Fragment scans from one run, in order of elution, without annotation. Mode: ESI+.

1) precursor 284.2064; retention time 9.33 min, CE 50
m/z 55.209:0.81|57.105:0.78|57.112:1.00|72.174:0.81|83.800:0.83|89.060:0.84|186.252:0.92

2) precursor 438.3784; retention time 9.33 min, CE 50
m/z 82.344:0.98|89.060:1.00|116.290:0.85

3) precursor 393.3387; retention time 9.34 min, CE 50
m/z 251.167:0.34|319.990:0.26|322.253:1.00|324.057:0.25

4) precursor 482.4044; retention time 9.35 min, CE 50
m/z 96.259:0.98|108.915:0.99|374.579:1.00

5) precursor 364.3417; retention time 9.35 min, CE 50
m/z 50.414:0.81|66.903:0.90|77.390:0.81|87.772:0.87|164.227:1.00|231.125:0.83|319.099:0.91

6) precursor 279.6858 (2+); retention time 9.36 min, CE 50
m/z 60.081:0.05|70.065:0.13|84.081:0.20|120.081:0.21|183.149:0.17|195.148:0.05|206.152:0.42|240.170:0.05|279.686:1.00|306.217:0.13

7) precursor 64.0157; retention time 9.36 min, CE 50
m/z 42.922:0.90|45.401:0.87|46.726:0.92|47.358:0.93|48.385:0.93|49.176:0.89|49.489:0.89|51.609:0.86|54.080:0.85|60.636:1.00

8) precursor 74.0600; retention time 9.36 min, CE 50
m/z 46.065:1.00|74.060:0.05

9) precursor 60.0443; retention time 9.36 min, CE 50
m/z 42.034:0.02|43.018:0.33|60.044:1.00

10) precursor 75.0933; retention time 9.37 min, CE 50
m/z 46.065:1.00|47.068:0.78|47.349:0.22|56.750:0.18|70.934:0.23

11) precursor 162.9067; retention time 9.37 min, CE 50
m/z 67.596:1.00|131.478:0.97

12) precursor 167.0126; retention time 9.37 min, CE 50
m/z 41.738:0.43|41.814:0.43|49.142:0.43|54.338:0.43|66.653:0.40|84.959:1.00

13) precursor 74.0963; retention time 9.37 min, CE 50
m/z 46.065:0.11|74.096:1.00

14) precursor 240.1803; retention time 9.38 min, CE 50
m/z 51.474:0.91|66.072:1.00|128.260:0.87|187.827:0.88

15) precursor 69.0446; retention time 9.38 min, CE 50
m/z 43.498:0.09|43.779:0.10|44.387:0.09|69.045:1.00

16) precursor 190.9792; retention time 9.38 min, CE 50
m/z 73.322:0.58|105.963:1.00|119.983:0.62|163.225:0.57

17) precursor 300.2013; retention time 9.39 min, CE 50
m/z 66.897:1.00|89.060:1.00|126.945:0.98|153.880:0.98

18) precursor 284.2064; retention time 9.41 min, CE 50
m/z 62.699:1.00|71.845:0.90|146.930:0.90|199.861:0.90

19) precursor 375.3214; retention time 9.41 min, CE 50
m/z 52.761:0.82|67.107:0.91|76.760:0.81|90.309:0.85|115.597:0.83|125.772:0.89|167.322:0.94|183.739:0.87|325.903:1.00

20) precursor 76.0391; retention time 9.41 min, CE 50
m/z 58.065:0.91|76.039:1.00

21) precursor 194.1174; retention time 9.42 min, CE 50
m/z 58.065:0.28|90.111:0.08|107.049:0.29|135.044:1.00|194.118:0.68

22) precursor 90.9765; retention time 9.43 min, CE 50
m/z 46.482:1.00|48.605:0.91

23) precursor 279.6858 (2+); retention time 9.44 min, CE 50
m/z 60.081:0.07|67.054:0.05|70.065:0.13|84.081:0.24|120.081:0.24|138.091:0.06|183.149:0.15|206.152:0.39|279.686:1.00|306.216:0.12

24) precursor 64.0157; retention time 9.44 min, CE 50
m/z 46.367:0.89|48.984:1.00|62.423:0.98

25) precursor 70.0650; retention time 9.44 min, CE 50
m/z 53.817:0.14|70.065:1.00

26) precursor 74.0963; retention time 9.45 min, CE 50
m/z 46.065:0.11|74.096:1.00

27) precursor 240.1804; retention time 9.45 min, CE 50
m/z 89.079:0.65|113.102:0.68|131.118:0.88|132.121:1.00

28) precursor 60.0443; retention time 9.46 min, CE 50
m/z 42.034:0.02|43.018:0.36|60.044:1.00

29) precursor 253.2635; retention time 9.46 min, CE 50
m/z 64.959:0.23|74.462:0.25|78.749:0.22|88.269:0.23|166.800:0.23|253.264:1.00

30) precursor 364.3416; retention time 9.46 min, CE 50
m/z 76.161:1.00|146.593:0.91

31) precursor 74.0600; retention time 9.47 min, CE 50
m/z 46.065:1.00|74.060:0.09

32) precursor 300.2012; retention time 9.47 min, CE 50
m/z 101.958:0.94|121.185:0.90|193.692:0.87|203.255:0.89|207.506:1.00

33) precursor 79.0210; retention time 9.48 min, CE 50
m/z 63.998:0.31|79.021:1.00

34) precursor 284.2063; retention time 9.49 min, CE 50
m/z 94.573:0.40|103.846:0.45|114.406:0.39|144.904:0.38|165.486:0.40|239.106:1.00

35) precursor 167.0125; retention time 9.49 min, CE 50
m/z 46.932:0.31|84.960:1.00|139.122:0.34|154.109:0.26

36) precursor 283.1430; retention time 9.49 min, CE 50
m/z 56.354:0.19|56.703:0.19|67.189:0.19|68.260:0.21|82.407:0.23|89.060:0.27|146.357:0.23|217.591:0.19|239.106:1.00

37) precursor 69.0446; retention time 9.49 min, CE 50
m/z 51.867:0.11|53.442:0.13|62.518:0.11|66.917:0.13|69.045:1.00

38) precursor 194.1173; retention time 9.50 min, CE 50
m/z 58.065:0.32|107.049:0.25|135.044:1.00|156.874:0.07|194.117:0.61

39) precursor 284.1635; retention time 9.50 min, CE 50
m/z 93.052:0.20|97.136:0.20|239.106:1.00|240.108:0.24

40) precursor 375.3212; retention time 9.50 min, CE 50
m/z 82.796:0.91|86.137:0.87|122.292:0.90|128.547:0.96|168.499:1.00|212.471:0.83|252.160:0.88

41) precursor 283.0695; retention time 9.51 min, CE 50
m/z 58.906:0.11|89.060:0.11|116.865:0.11|207.912:0.11|239.106:1.00|283.069:0.80

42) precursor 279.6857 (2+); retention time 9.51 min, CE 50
m/z 60.081:0.05|67.054:0.05|70.065:0.12|84.081:0.22|120.081:0.20|138.091:0.05|183.150:0.17|206.152:0.39|279.686:1.00|306.217:0.14

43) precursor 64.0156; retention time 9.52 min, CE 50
m/z 51.699:0.97|56.498:1.00|59.138:0.93

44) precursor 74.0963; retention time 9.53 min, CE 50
m/z 46.065:0.11|74.096:1.00

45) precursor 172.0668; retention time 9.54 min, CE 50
m/z 60.057:0.57|65.013:0.31|77.028:1.00|109.101:0.33|126.101:0.33|165.190:0.30

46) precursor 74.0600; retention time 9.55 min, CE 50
m/z 46.065:1.00|74.060:0.06

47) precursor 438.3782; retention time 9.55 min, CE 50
m/z 62.930:0.75|72.388:0.77|89.060:1.00|120.749:0.69|120.781:0.70|126.139:0.67|128.709:0.71|133.672:0.66|300.458:0.79

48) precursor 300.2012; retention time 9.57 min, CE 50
m/z 61.656:0.95|74.699:0.85|77.820:0.92|112.083:0.95|121.352:1.00|123.351:0.92|132.366:0.79|203.685:0.95|291.418:0.94

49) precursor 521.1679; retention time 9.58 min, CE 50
m/z 261.088:0.08|283.070:1.00

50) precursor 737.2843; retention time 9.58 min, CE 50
m/z 157.134:0.04|261.088:1.00

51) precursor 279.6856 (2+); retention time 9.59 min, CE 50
m/z 60.081:0.07|70.065:0.14|84.081:0.22|120.081:0.19|138.091:0.05|183.149:0.20|206.152:0.44|240.171:0.05|279.686:1.00|306.217:0.14

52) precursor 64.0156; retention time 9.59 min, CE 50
m/z 56.989:1.00

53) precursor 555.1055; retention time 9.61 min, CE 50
m/z 85.005:0.07|258.966:0.09|273.220:0.07|317.007:1.00

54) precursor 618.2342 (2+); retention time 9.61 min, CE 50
m/z 261.089:1.00|520.646:0.31|688.816:0.34|933.623:0.33

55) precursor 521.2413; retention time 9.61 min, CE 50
m/z 138.841:0.04|261.087:0.05|283.070:1.00

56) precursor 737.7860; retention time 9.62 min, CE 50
m/z 157.134:0.04|261.088:1.00|262.091:0.05

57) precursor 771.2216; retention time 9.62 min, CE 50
m/z 293.011:0.05|295.025:1.00|533.125:0.22

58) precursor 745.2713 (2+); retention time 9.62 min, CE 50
m/z 228.426:0.39|261.088:1.00|277.061:0.54|317.074:0.27|499.175:0.24

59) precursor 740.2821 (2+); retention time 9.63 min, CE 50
m/z 261.088:1.00|262.091:0.52|263.085:0.48|264.087:0.18|501.175:0.05|534.835:0.05|1157.372:0.06|1214.021:0.06|1379.007:0.05

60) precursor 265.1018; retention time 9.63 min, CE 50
m/z 70.065:0.05|114.072:0.15|133.831:0.05|247.092:1.00

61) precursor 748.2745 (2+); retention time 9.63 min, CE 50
m/z 261.089:0.91|283.069:1.00|311.308:0.22|361.999:0.20

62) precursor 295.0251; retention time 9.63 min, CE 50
m/z 151.820:0.06|234.971:0.08|264.978:0.11|295.025:1.00

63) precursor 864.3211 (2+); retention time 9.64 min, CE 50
m/z 261.088:1.00|264.402:0.06|277.062:0.57|280.145:0.06|355.873:0.07|460.185:0.06|499.187:0.07|1082.137:0.07|1193.350:0.08

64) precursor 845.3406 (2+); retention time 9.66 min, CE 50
m/z 236.663:0.24|239.106:1.00|261.087:0.77|326.926:0.24|1528.299:0.29

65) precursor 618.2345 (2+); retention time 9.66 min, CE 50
m/z 247.454:0.93|261.088:1.00

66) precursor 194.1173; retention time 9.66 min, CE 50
m/z 58.065:0.35|107.049:0.20|135.044:1.00|194.118:0.40

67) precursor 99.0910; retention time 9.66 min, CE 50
m/z 45.971:0.91|48.059:0.95|52.058:0.99|57.955:0.94|61.003:0.99|61.020:0.99|63.901:0.95|69.956:1.00|87.877:0.92|88.004:0.99

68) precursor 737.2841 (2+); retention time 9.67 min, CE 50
m/z 261.088:1.00

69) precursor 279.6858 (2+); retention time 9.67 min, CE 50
m/z 60.081:0.10|70.065:0.14|84.081:0.28|120.081:0.20|158.787:0.08|183.149:0.15|195.149:0.11|206.152:0.28|279.686:1.00|306.217:0.17

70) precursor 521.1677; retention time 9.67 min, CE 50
m/z 86.043:0.08|254.128:0.09|283.070:1.00|317.151:0.08|353.382:0.08|482.913:0.09

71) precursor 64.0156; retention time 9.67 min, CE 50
m/z 47.581:0.80|52.177:0.79|52.893:1.00

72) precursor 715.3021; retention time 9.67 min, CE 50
m/z 131.118:0.20|239.105:1.00|240.109:0.60|241.105:0.43|242.106:0.21|628.573:0.16

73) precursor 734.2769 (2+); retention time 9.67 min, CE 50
m/z 239.106:1.00|277.053:0.60|277.085:0.11|295.066:0.14|335.415:0.09|515.152:0.65|767.930:0.09|1144.054:0.10|1338.071:0.09|1433.542:0.09

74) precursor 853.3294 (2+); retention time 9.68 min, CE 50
m/z 228.427:0.11|239.106:1.00|251.113:0.07|277.062:0.57|406.257:0.07|515.151:0.14|1324.841:0.09|1562.522:0.10

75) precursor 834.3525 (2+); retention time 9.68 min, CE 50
m/z 164.388:0.11|239.106:1.00|239.947:0.13|324.365:0.12|338.533:0.12|868.670:0.13|1204.645:0.14|1464.716:0.13

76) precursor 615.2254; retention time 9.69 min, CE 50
m/z 69.054:0.20|98.994:0.19|131.118:0.21|239.106:1.00|277.054:0.59|359.407:0.19|454.355:0.19|515.154:0.34

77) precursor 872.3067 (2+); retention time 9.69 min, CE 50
m/z 159.437:0.09|166.962:0.09|212.812:0.10|277.062:1.00|278.064:0.08|411.137:0.09|604.162:0.11

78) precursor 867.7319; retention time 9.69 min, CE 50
m/z 101.646:0.54|261.088:1.00|283.070:0.70

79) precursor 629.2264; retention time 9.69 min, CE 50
m/z 66.894:0.86|102.321:0.97|106.069:0.90|110.638:1.00|558.148:0.92

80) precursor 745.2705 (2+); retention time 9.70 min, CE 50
m/z 247.096:0.18|261.088:1.00|277.062:0.54|278.405:0.14|297.179:0.14|312.797:0.15|1028.726:0.17|1468.922:0.16|1473.097:0.19

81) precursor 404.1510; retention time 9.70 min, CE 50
m/z 60.690:0.09|74.024:0.13|109.350:0.10|118.941:0.10|159.723:0.12|239.106:1.00

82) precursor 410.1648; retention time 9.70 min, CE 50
m/z 53.137:0.28|64.109:0.27|151.721:0.29|239.106:1.00

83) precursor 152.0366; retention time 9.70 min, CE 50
m/z 41.038:0.14|42.034:0.27|70.065:0.77|152.037:1.00

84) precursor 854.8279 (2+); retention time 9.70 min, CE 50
m/z 206.332:0.09|239.106:1.00|241.102:0.13|277.061:0.47|278.062:0.11|1264.099:0.10

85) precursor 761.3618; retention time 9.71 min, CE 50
m/z 239.105:0.58|283.070:1.00|285.069:0.51|318.889:0.27|523.096:0.47

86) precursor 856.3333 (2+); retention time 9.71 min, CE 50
m/z 261.088:1.00|612.321:0.11

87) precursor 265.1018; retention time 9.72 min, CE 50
m/z 65.429:0.05|95.562:0.05|102.084:0.05|114.073:0.12|134.591:0.04|149.694:0.05|247.092:1.00|249.427:0.06

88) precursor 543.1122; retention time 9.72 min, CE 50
m/z 121.106:0.14|241.937:0.13|261.088:0.30|274.966:0.18|305.016:1.00|543.115:0.23

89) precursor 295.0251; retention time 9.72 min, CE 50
m/z 69.046:0.06|74.943:0.06|293.010:0.10|295.025:1.00

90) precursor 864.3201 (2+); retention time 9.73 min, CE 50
m/z 161.895:0.06|261.088:1.00|262.089:0.06|277.062:0.54|282.069:0.05|319.949:0.06|499.191:0.08|768.029:0.06|810.242:0.06|1591.488:0.08

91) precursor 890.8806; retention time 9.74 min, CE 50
m/z 107.826:0.70|110.071:1.00|251.493:0.67|326.641:0.71|360.726:0.70

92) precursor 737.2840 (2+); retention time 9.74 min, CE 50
m/z 261.088:1.00

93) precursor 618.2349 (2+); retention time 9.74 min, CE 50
m/z 141.116:0.33|217.973:0.33|261.088:1.00|349.894:0.36

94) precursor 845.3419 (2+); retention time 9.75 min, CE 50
m/z 197.318:0.14|239.107:1.00|261.087:0.63|272.774:0.15|499.188:0.18|501.392:0.20

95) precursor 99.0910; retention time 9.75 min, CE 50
m/z 43.912:0.96|58.046:1.00|63.662:0.95

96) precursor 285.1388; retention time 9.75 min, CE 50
m/z 131.118:0.20|239.108:0.15|240.109:1.00|241.102:0.75|263.722:0.11

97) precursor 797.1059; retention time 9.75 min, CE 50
m/z 95.305:0.81|551.878:1.00|559.124:0.98

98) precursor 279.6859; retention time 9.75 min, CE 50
m/z 58.065:1.00|60.081:0.33|67.054:0.29|70.065:0.74|84.081:0.87|120.081:0.57|156.811:0.33|159.806:0.35|183.149:0.70|206.152:0.95

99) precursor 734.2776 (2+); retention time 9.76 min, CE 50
m/z 228.422:0.18|239.106:1.00|257.688:0.14|277.054:0.65|515.154:0.80

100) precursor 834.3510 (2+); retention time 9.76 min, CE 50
m/z 239.105:1.00|302.963:0.30|1382.640:0.28

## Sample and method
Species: Homo sapiens (uninfected)
MS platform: Thermo Orbitrap Exploris 240
Dose: 41 µM
Health: uninfected
Material: red blood cells
Time: 12 h
This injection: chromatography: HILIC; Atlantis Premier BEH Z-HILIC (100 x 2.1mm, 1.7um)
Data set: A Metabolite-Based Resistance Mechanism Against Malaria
